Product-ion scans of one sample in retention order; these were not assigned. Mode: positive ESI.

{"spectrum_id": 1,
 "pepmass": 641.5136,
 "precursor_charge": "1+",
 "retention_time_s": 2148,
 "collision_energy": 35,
 "peaks": [[269.336, 4], [285.278, 6], [287.238, 9], [339.316, 5], [359.398, 3], [461.480, 3], [463.378, 3], [473.384, 3], [475.486, 3], [477.424, 3], [503.255, 4], [511.421, 3], [515.499, 4], [529.326, 6], [531.577, 8], [543.536, 4], [549.403, 40], [557.464, 8], [567.440, 10], [605.511, 4], [613.512, 3], [623.464, 100]]}

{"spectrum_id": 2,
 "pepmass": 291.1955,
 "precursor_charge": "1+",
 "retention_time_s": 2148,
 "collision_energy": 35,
 "peaks": [[95.096, 5], [111.057, 4], [151.044, 16], [157.109, 4], [161.098, 6], [173.186, 5], [179.174, 10], [187.176, 5], [189.237, 15], [197.120, 100], [207.200, 48], [211.210, 6], [213.153, 6], [215.112, 9], [217.222, 5], [231.173, 9], [233.192, 38], [235.145, 4], [249.246, 8], [255.268, 11], [263.260, 4], [273.102, 45]]}

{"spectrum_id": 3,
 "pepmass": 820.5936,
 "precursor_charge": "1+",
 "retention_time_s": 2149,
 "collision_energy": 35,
 "peaks": [[287.195, 9], [337.263, 70], [461.466, 9], [499.429, 16], [531.392, 5], [549.464, 5], [557.820, 4], [581.189, 4], [623.359, 27], [637.616, 5], [640.058, 4], [641.421, 100], [658.029, 7], [661.724, 4], [690.917, 6], [710.904, 10], [761.428, 10], [776.596, 5], [785.395, 19], [792.271, 10], [802.145, 26], [802.921, 9]]}

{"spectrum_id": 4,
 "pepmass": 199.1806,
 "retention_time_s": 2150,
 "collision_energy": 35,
 "peaks": [[72.092, 3], [74.005, 100], [75.107, 4], [100.067, 33], [101.095, 1], [117.129, 9], [157.067, 1], [158.064, 3], [158.951, 2], [181.114, 89], [182.125, 6]]}

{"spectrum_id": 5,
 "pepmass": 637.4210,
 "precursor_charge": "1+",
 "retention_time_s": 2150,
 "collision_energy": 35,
 "peaks": [[495.433, 10], [619.363, 100]]}

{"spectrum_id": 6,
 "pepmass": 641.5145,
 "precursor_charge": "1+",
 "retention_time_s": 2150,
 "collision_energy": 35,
 "peaks": [[267.187, 3], [287.317, 7], [337.309, 13], [339.311, 6], [361.338, 3], [385.256, 3], [459.415, 3], [475.382, 3], [477.433, 3], [489.404, 3], [503.324, 5], [515.565, 3], [517.457, 3], [529.428, 3], [531.427, 11], [543.483, 4], [549.436, 42], [557.510, 7], [567.426, 11], [571.464, 3], [605.452, 7], [623.453, 100]]}

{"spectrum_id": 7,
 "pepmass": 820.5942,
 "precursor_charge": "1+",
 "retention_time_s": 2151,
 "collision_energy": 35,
 "peaks": [[315.197, 7], [337.401, 61], [361.363, 12], [449.448, 7], [504.053, 6], [553.904, 8], [574.465, 9], [623.450, 28], [636.116, 9], [641.027, 47], [641.668, 100], [658.560, 17], [679.615, 7], [725.511, 11], [761.646, 7], [776.584, 7], [778.370, 7], [780.023, 11], [785.182, 24], [788.393, 12], [802.431, 39], [810.733, 8]]}

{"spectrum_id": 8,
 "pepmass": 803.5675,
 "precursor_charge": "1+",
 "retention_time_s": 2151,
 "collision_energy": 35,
 "peaks": [[430.182, 5], [481.414, 11], [505.514, 6], [517.228, 6], [595.309, 7], [623.368, 7], [641.454, 60], [653.332, 14], [683.603, 11], [707.383, 8], [712.483, 5], [719.716, 7], [729.621, 6], [744.374, 6], [749.417, 26], [759.294, 16], [760.263, 5], [767.514, 34], [773.170, 7], [785.447, 100], [787.577, 9], [794.502, 8]]}

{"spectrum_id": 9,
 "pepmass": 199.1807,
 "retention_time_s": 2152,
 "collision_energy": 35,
 "peaks": [[72.079, 1], [74.034, 37], [75.096, 2], [100.064, 15], [158.025, 1], [159.099, 1], [181.071, 100], [182.115, 8]]}

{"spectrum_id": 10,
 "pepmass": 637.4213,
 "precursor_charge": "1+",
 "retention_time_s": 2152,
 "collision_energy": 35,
 "peaks": [[495.391, 11], [619.356, 100]]}

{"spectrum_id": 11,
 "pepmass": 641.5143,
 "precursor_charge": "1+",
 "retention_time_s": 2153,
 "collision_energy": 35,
 "peaks": [[267.205, 3], [269.276, 4], [285.317, 5], [287.239, 13], [337.339, 10], [339.324, 6], [361.384, 4], [461.412, 3], [475.447, 4], [477.340, 3], [489.364, 4], [503.234, 3], [511.432, 3], [515.395, 3], [529.510, 4], [531.461, 10], [543.364, 6], [549.471, 43], [557.547, 6], [567.556, 11], [605.567, 3], [623.550, 100]]}

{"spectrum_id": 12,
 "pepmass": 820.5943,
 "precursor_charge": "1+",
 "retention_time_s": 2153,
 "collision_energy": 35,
 "peaks": [[275.267, 9], [337.214, 35], [361.108, 5], [477.270, 7], [531.438, 8], [549.596, 10], [594.676, 5], [623.436, 21], [637.849, 5], [641.420, 100], [682.166, 5], [719.266, 5], [738.778, 6], [739.439, 6], [761.673, 11], [767.511, 7], [776.660, 8], [784.916, 25], [785.662, 8], [788.567, 5], [802.146, 28], [802.977, 5]]}

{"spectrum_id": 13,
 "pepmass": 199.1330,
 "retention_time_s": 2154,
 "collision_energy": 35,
 "peaks": [[74.027, 14], [100.056, 5], [117.043, 1], [157.978, 1], [181.084, 100], [182.219, 6]]}

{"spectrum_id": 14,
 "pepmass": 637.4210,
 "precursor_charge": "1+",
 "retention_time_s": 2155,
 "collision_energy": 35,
 "peaks": [[495.394, 11], [619.359, 100]]}

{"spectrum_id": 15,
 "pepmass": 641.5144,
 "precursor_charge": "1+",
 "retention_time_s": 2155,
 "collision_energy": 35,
 "peaks": [[285.193, 6], [287.275, 8], [337.344, 12], [339.332, 6], [359.310, 3], [361.294, 3], [435.344, 3], [463.456, 3], [477.299, 4], [489.395, 3], [491.426, 3], [503.479, 4], [515.442, 4], [529.466, 4], [531.476, 12], [543.331, 4], [549.571, 36], [557.463, 8], [567.491, 10], [595.395, 2], [605.578, 4], [623.445, 100]]}

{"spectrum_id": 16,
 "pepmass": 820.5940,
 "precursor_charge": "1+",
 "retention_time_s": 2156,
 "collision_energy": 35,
 "peaks": [[337.372, 51], [383.442, 4], [405.402, 7], [411.491, 4], [475.322, 6], [497.977, 5], [557.723, 5], [593.237, 4], [623.519, 23], [637.614, 5], [640.901, 6], [641.506, 100], [679.371, 13], [722.426, 6], [732.440, 7], [761.048, 9], [774.337, 4], [785.001, 31], [788.301, 10], [801.835, 23], [802.450, 7], [803.245, 6]]}

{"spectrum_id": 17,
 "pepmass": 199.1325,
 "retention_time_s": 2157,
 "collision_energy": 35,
 "peaks": [[74.047, 14], [99.997, 6], [117.136, 1], [158.060, 1], [181.107, 100], [182.178, 5]]}

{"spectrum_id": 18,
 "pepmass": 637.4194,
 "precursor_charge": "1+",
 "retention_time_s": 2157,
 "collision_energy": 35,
 "peaks": [[495.400, 12], [618.717, 9], [619.346, 100]]}

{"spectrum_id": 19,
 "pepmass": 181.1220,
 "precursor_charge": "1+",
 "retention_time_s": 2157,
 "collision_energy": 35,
 "peaks": [[95.032, 8], [107.090, 5], [111.007, 35], [121.125, 2], [123.140, 3], [125.052, 16], [135.100, 37], [137.121, 8], [139.166, 7], [145.111, 25], [153.134, 21], [163.112, 100]]}

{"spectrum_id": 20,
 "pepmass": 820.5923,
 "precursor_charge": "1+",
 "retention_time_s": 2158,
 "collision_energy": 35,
 "peaks": [[337.291, 45], [361.438, 5], [499.367, 5], [548.972, 4], [557.565, 4], [566.946, 4], [567.575, 4], [581.239, 6], [623.672, 24], [640.875, 14], [641.580, 100], [645.068, 4], [679.466, 7], [720.830, 5], [740.590, 7], [749.410, 5], [761.017, 7], [761.628, 6], [784.389, 8], [785.331, 23], [802.152, 15], [802.909, 13]]}

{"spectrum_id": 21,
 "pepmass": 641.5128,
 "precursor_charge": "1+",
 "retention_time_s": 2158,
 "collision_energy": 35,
 "peaks": [[269.262, 5], [285.289, 6], [287.266, 13], [337.365, 14], [339.390, 8], [359.341, 4], [385.221, 3], [465.472, 3], [475.382, 4], [489.294, 3], [499.351, 3], [503.298, 3], [529.418, 4], [531.561, 8], [543.396, 4], [549.481, 43], [557.479, 7], [567.500, 13], [571.535, 3], [585.558, 5], [605.468, 6], [623.422, 100]]}

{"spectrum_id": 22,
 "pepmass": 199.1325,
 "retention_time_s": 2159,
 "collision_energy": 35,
 "peaks": [[74.008, 21], [75.103, 1], [99.998, 8], [117.144, 1], [158.028, 2], [159.039, 1], [181.111, 100], [182.095, 5]]}

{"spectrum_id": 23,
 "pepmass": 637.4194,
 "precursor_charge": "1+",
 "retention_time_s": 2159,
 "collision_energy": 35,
 "peaks": [[495.404, 12], [619.329, 100]]}

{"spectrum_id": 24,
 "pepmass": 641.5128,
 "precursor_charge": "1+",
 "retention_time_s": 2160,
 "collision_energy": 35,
 "peaks": [[269.243, 5], [285.245, 5], [287.283, 12], [337.314, 12], [339.359, 7], [361.241, 3], [401.203, 3], [451.454, 3], [475.466, 5], [477.235, 3], [489.530, 4], [503.344, 5], [529.408, 4], [531.544, 8], [543.326, 5], [549.518, 39], [557.459, 7], [567.521, 14], [605.374, 6], [609.380, 4], [622.844, 7], [623.478, 100]]}

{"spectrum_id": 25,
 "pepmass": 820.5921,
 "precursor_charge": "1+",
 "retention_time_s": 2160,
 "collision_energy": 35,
 "peaks": [[287.318, 5], [337.357, 46], [435.018, 3], [499.147, 4], [538.045, 3], [567.514, 3], [623.349, 20], [637.509, 6], [641.554, 100], [648.973, 3], [658.040, 7], [677.526, 4], [704.284, 3], [749.479, 3], [756.316, 3], [761.383, 9], [776.133, 6], [785.372, 9], [787.890, 3], [802.001, 10], [802.839, 9], [812.669, 5]]}

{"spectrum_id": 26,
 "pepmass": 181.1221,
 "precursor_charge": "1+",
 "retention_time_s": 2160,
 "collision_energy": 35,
 "peaks": [[93.053, 2], [95.041, 9], [107.092, 6], [109.062, 8], [110.976, 33], [121.060, 2], [125.000, 15], [135.061, 36], [137.132, 9], [139.049, 7], [145.085, 26], [153.195, 21], [163.090, 100]]}

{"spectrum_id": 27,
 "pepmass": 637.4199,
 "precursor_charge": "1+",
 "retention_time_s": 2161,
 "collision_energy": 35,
 "peaks": [[495.359, 11], [496.457, 2], [617.511, 3], [619.303, 100], [620.327, 11]]}

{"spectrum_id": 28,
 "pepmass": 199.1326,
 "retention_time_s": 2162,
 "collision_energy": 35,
 "peaks": [[72.042, 1], [74.020, 34], [100.045, 12], [117.062, 3], [157.102, 2], [157.968, 2], [171.149, 1], [181.056, 100]]}

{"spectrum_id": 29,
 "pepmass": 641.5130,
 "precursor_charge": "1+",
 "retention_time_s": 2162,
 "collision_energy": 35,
 "peaks": [[267.317, 3], [269.286, 4], [285.303, 3], [287.323, 9], [337.298, 11], [401.310, 3], [459.387, 4], [463.429, 3], [473.364, 3], [475.515, 3], [477.340, 3], [491.436, 3], [503.442, 3], [529.318, 6], [531.411, 10], [543.411, 5], [549.453, 37], [557.604, 7], [567.475, 11], [605.421, 4], [613.361, 4], [623.405, 100]]}

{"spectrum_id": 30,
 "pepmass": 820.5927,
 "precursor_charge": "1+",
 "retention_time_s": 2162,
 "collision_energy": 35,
 "peaks": [[269.229, 6], [337.367, 49], [358.919, 6], [361.302, 4], [503.502, 4], [523.156, 4], [529.554, 3], [536.617, 5], [567.388, 3], [594.720, 5], [623.122, 10], [623.733, 3], [641.408, 100], [731.348, 3], [748.429, 4], [761.461, 7], [785.024, 12], [787.862, 7], [790.229, 3], [802.301, 11], [803.335, 6], [809.186, 8]]}

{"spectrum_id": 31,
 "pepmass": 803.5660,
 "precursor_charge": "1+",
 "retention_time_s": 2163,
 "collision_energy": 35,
 "peaks": [[287.173, 12], [335.360, 9], [431.313, 9], [503.223, 12], [641.473, 100], [653.273, 9], [662.834, 17], [687.401, 7], [693.474, 14], [699.529, 9], [705.505, 20], [722.160, 10], [725.230, 17], [731.469, 15], [749.473, 10], [759.388, 15], [760.514, 12], [765.003, 11], [767.261, 34], [780.743, 8], [785.316, 87], [786.413, 18]]}

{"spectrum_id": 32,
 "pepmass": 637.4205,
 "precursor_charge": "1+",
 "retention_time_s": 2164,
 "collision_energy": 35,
 "peaks": [[495.400, 14], [617.334, 2], [618.789, 26], [619.424, 100], [620.481, 9]]}

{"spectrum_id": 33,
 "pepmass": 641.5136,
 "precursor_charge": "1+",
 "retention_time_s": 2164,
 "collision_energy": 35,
 "peaks": [[267.222, 3], [285.269, 4], [287.309, 8], [337.350, 12], [339.341, 7], [359.427, 4], [361.358, 3], [465.510, 3], [475.402, 3], [497.459, 3], [503.495, 3], [515.333, 3], [529.419, 5], [531.538, 8], [543.429, 6], [549.519, 44], [557.477, 4], [567.431, 12], [585.609, 4], [605.517, 6], [621.278, 3], [623.447, 100]]}

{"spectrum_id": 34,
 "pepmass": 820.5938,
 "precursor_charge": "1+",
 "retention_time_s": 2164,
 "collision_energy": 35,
 "peaks": [[337.246, 47], [339.314, 3], [361.414, 4], [422.375, 4], [457.507, 3], [460.010, 4], [499.228, 3], [567.493, 3], [586.036, 3], [597.224, 4], [622.978, 3], [623.586, 19], [641.484, 100], [679.460, 6], [696.035, 3], [729.516, 3], [735.805, 2], [761.139, 10], [783.811, 3], [784.791, 10], [788.423, 6], [802.508, 23]]}

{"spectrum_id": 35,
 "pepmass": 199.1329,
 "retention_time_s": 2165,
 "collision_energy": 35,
 "peaks": [[72.085, 1], [74.038, 50], [100.075, 17], [117.035, 4], [143.175, 1], [153.032, 1], [157.077, 2], [158.030, 4], [171.167, 2], [181.120, 100], [182.110, 1]]}

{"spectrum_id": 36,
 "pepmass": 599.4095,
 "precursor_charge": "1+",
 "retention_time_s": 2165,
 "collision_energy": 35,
 "peaks": [[203.227, 12], [211.226, 7], [221.175, 100], [235.267, 5], [237.247, 5], [247.159, 9], [281.287, 5], [287.149, 7], [299.313, 12], [365.372, 10], [391.241, 37], [419.400, 12], [427.345, 17], [441.357, 6], [507.347, 44], [525.346, 5], [538.257, 6], [539.361, 21], [543.325, 8], [563.420, 12], [580.789, 8], [581.401, 46]]}

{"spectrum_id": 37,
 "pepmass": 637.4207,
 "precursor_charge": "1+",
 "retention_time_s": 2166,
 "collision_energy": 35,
 "peaks": [[495.443, 11], [496.479, 1], [617.253, 1], [619.283, 100], [620.363, 9]]}

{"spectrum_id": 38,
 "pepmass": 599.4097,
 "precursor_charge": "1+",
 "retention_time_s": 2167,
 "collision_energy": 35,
 "peaks": [[181.115, 5], [209.222, 5], [221.108, 100], [247.228, 9], [281.177, 5], [287.321, 6], [299.256, 13], [301.302, 5], [327.354, 4], [365.366, 5], [373.315, 6], [387.298, 5], [391.390, 35], [419.287, 16], [427.285, 17], [441.346, 7], [507.373, 52], [525.385, 5], [539.370, 13], [543.250, 5], [563.429, 7], [581.327, 59]]}

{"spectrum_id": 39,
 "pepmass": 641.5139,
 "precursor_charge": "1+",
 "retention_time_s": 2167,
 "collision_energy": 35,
 "peaks": [[269.312, 4], [285.258, 5], [287.324, 11], [337.397, 14], [339.314, 6], [359.302, 4], [423.318, 3], [461.305, 3], [473.407, 3], [477.539, 3], [489.399, 5], [503.486, 4], [515.372, 4], [529.402, 5], [531.349, 9], [543.565, 7], [549.512, 40], [557.569, 6], [567.473, 12], [585.496, 3], [605.457, 6], [623.488, 100]]}

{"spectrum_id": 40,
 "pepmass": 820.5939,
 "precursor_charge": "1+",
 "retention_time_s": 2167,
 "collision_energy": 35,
 "peaks": [[269.222, 5], [337.364, 57], [361.175, 8], [475.441, 6], [481.544, 4], [587.863, 4], [618.881, 5], [623.333, 11], [641.551, 100], [657.845, 6], [679.443, 10], [681.156, 5], [739.394, 4], [761.302, 5], [776.319, 5], [781.121, 3], [784.015, 7], [784.968, 14], [788.179, 6], [797.472, 4], [802.278, 13], [803.268, 13]]}

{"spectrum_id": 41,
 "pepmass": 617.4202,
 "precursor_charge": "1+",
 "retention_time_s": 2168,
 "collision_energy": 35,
 "peaks": [[197.149, 3], [207.254, 3], [221.191, 11], [222.951, 3], [225.275, 4], [233.195, 3], [286.317, 5], [288.284, 3], [364.286, 4], [377.271, 4], [391.353, 3], [431.388, 3], [455.181, 5], [459.353, 3], [507.365, 3], [511.211, 3], [524.759, 17], [525.461, 100], [563.527, 3], [581.360, 9], [598.851, 9], [599.507, 44]]}

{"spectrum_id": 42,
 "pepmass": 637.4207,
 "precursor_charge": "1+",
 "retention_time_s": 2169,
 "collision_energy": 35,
 "peaks": [[495.405, 12], [496.467, 2], [617.268, 1], [619.242, 100], [620.435, 11]]}

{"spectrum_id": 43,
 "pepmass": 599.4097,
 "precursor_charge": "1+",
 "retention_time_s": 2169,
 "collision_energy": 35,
 "peaks": [[181.183, 5], [203.231, 11], [207.176, 5], [211.089, 5], [221.105, 100], [247.261, 8], [287.288, 6], [299.207, 15], [365.405, 8], [373.328, 6], [391.294, 38], [419.262, 14], [427.394, 19], [441.268, 6], [453.295, 5], [507.318, 51], [525.318, 5], [538.330, 6], [539.246, 11], [563.405, 9], [580.738, 6], [581.393, 50]]}

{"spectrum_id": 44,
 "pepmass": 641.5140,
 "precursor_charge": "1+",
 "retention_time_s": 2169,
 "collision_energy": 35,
 "peaks": [[269.275, 4], [285.252, 5], [287.250, 10], [337.293, 16], [339.410, 6], [351.372, 3], [359.381, 4], [361.356, 3], [465.465, 3], [475.310, 4], [489.433, 4], [503.382, 3], [515.532, 3], [529.450, 4], [531.567, 12], [543.511, 4], [549.431, 49], [557.478, 7], [567.584, 10], [605.420, 6], [613.278, 3], [623.463, 100]]}

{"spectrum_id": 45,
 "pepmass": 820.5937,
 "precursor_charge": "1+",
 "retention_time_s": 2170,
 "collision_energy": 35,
 "peaks": [[287.030, 6], [337.318, 55], [361.285, 4], [461.009, 5], [513.247, 3], [556.953, 3], [623.659, 15], [637.329, 4], [641.450, 100], [675.740, 4], [678.071, 4], [679.633, 4], [684.034, 5], [689.809, 4], [739.407, 3], [758.371, 3], [761.314, 4], [767.169, 3], [775.938, 7], [786.355, 6], [788.257, 8], [802.467, 31]]}

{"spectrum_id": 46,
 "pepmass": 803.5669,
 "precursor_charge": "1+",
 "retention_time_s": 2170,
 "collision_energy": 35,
 "peaks": [[445.479, 5], [463.213, 6], [499.484, 4], [522.054, 6], [575.296, 6], [596.693, 6], [623.418, 7], [639.461, 13], [640.684, 11], [641.577, 90], [651.431, 7], [683.641, 7], [715.295, 7], [718.423, 6], [725.366, 7], [731.396, 5], [749.437, 8], [760.708, 6], [767.537, 21], [772.282, 9], [785.321, 100], [785.949, 6]]}

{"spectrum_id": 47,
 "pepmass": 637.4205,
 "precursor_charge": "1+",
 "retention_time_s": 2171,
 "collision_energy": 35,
 "peaks": [[495.411, 12], [496.502, 2], [617.210, 1], [619.313, 100], [620.332, 12]]}

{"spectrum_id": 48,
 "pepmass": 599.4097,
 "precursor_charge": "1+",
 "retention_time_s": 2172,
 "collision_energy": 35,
 "peaks": [[181.188, 5], [183.068, 5], [203.245, 9], [207.178, 7], [209.225, 5], [221.191, 100], [247.219, 9], [287.342, 5], [299.198, 16], [365.281, 9], [373.319, 5], [391.330, 39], [419.367, 13], [427.388, 19], [441.409, 6], [507.344, 46], [525.281, 7], [538.301, 8], [539.321, 10], [543.316, 6], [563.447, 10], [581.337, 50]]}

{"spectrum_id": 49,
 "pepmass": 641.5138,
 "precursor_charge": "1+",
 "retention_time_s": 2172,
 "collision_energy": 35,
 "peaks": [[285.303, 5], [287.332, 12], [337.335, 14], [339.333, 8], [351.260, 3], [359.300, 4], [361.294, 4], [405.387, 3], [465.379, 4], [473.471, 3], [475.482, 4], [503.373, 5], [515.426, 4], [529.371, 5], [531.447, 10], [543.498, 6], [549.416, 39], [557.529, 7], [567.460, 12], [585.672, 3], [605.569, 7], [623.461, 100]]}

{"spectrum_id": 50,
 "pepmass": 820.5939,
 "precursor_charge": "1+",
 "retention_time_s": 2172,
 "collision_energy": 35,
 "peaks": [[337.338, 29], [361.136, 7], [501.793, 4], [541.389, 5], [600.888, 4], [623.442, 24], [641.434, 100], [653.410, 4], [656.993, 4], [658.409, 6], [679.508, 4], [686.503, 5], [728.512, 9], [761.243, 5], [767.865, 6], [784.734, 7], [785.530, 12], [788.442, 8], [801.916, 15], [802.669, 11], [803.503, 16], [808.007, 5]]}

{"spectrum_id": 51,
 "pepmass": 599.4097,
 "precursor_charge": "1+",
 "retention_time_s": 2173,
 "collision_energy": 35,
 "peaks": [[203.194, 10], [221.136, 100], [222.207, 34], [247.231, 6], [299.231, 10], [300.205, 8], [365.186, 7], [366.257, 9], [391.337, 18], [392.374, 31], [419.303, 11], [420.313, 7], [427.462, 12], [428.431, 14], [442.382, 5], [507.444, 28], [508.469, 36], [543.658, 6], [544.488, 6], [564.435, 15], [581.587, 20], [582.395, 60]]}

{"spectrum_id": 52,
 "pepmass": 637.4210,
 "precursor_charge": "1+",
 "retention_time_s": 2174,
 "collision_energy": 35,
 "peaks": [[495.395, 15], [496.432, 2], [617.327, 2], [618.766, 22], [619.418, 100], [620.419, 12]]}

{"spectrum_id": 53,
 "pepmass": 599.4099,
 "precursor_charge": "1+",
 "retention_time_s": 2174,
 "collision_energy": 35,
 "peaks": [[203.251, 14], [207.210, 5], [209.243, 5], [221.152, 100], [247.229, 11], [281.213, 5], [287.196, 5], [299.253, 16], [301.207, 4], [365.297, 9], [373.266, 5], [391.327, 35], [419.346, 16], [427.442, 20], [441.335, 5], [507.319, 57], [525.346, 7], [538.439, 7], [539.428, 7], [543.403, 8], [563.400, 12], [581.348, 55]]}

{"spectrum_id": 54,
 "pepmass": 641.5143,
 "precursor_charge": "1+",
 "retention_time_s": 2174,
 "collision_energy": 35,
 "peaks": [[269.298, 3], [285.205, 4], [287.290, 9], [337.303, 12], [359.398, 3], [361.208, 5], [459.407, 4], [475.409, 5], [477.420, 3], [489.353, 4], [491.421, 3], [503.373, 4], [515.322, 3], [529.470, 3], [531.517, 11], [543.393, 4], [549.457, 46], [557.482, 6], [567.429, 12], [571.352, 3], [605.464, 5], [623.471, 100]]}

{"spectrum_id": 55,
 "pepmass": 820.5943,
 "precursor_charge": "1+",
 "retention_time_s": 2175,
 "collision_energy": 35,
 "peaks": [[361.424, 11], [499.530, 13], [503.529, 8], [549.617, 16], [595.474, 7], [619.705, 8], [623.659, 40], [637.521, 6], [641.057, 73], [641.713, 100], [658.431, 15], [679.786, 7], [721.981, 8], [726.265, 7], [761.349, 11], [774.163, 10], [776.354, 7], [784.791, 13], [788.198, 8], [798.742, 11], [802.360, 52], [803.242, 12]]}

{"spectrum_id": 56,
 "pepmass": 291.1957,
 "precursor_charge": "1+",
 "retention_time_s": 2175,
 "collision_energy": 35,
 "peaks": [[111.066, 3], [133.047, 2], [151.086, 14], [161.178, 2], [163.083, 3], [173.160, 5], [179.137, 9], [181.193, 3], [189.186, 11], [191.126, 4], [197.123, 100], [207.184, 44], [211.193, 3], [213.219, 4], [215.203, 7], [217.176, 5], [231.250, 6], [233.129, 61], [235.124, 2], [249.219, 5], [255.183, 6], [273.153, 20]]}

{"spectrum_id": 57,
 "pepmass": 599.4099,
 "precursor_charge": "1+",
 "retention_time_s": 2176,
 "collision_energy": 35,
 "peaks": [[203.191, 11], [211.156, 7], [221.172, 100], [222.230, 10], [247.183, 11], [281.246, 6], [299.135, 14], [365.289, 7], [391.327, 35], [392.250, 6], [419.408, 14], [427.391, 14], [507.354, 40], [508.417, 11], [525.289, 6], [537.645, 7], [538.334, 25], [539.384, 6], [563.399, 6], [580.490, 11], [581.347, 41], [582.393, 15]]}

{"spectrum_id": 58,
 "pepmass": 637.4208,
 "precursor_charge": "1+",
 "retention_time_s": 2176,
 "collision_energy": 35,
 "peaks": [[495.375, 11], [619.324, 100]]}

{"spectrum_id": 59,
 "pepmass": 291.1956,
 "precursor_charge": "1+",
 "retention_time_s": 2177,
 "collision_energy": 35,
 "peaks": [[95.122, 3], [111.108, 3], [133.168, 2], [151.149, 12], [161.187, 3], [163.125, 2], [173.117, 5], [179.136, 7], [181.102, 3], [189.206, 12], [191.175, 3], [197.160, 100], [207.186, 43], [211.164, 4], [215.170, 6], [217.119, 4], [231.201, 5], [233.236, 69], [235.125, 2], [249.208, 5], [255.277, 6], [273.198, 20]]}

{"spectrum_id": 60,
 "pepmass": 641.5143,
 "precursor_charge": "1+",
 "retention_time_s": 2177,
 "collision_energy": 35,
 "peaks": [[269.279, 5], [285.247, 5], [287.243, 11], [337.345, 14], [339.371, 7], [397.401, 3], [459.393, 4], [465.375, 4], [473.502, 4], [475.335, 4], [489.333, 4], [503.433, 4], [515.305, 3], [529.388, 5], [531.545, 9], [543.411, 6], [549.457, 46], [557.423, 6], [567.579, 12], [605.502, 6], [613.286, 3], [623.450, 100]]}

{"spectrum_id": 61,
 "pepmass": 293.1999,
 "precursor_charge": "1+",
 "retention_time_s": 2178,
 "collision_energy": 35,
 "peaks": [[95.058, 4], [135.084, 4], [153.112, 14], [173.180, 6], [179.227, 5], [181.123, 4], [183.194, 4], [189.147, 7], [197.130, 3], [199.125, 100], [209.127, 52], [213.201, 5], [215.225, 5], [217.224, 5], [219.266, 3], [233.139, 4], [235.166, 71], [237.109, 5], [251.241, 4], [255.274, 6], [273.201, 6], [275.187, 19]]}

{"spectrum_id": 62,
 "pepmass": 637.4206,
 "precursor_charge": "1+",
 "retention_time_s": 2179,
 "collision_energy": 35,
 "peaks": [[495.413, 13], [496.396, 1], [617.324, 2], [619.302, 100], [620.374, 9]]}

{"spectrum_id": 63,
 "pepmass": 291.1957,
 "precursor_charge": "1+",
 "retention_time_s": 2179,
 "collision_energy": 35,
 "peaks": [[111.124, 3], [135.093, 5], [151.105, 14], [161.186, 3], [163.129, 3], [173.152, 6], [179.083, 9], [181.174, 3], [189.128, 12], [191.184, 5], [197.151, 100], [207.151, 46], [211.225, 3], [213.120, 4], [215.145, 6], [217.168, 6], [231.246, 7], [233.163, 72], [235.047, 4], [249.217, 6], [255.177, 7], [273.218, 18]]}

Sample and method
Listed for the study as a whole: Physcomitrium patens, blank sample
Instrument: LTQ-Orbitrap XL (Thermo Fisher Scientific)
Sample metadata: organism: Physcomitrium patens; treatment: 18O treatment; strain: Gransden
Title: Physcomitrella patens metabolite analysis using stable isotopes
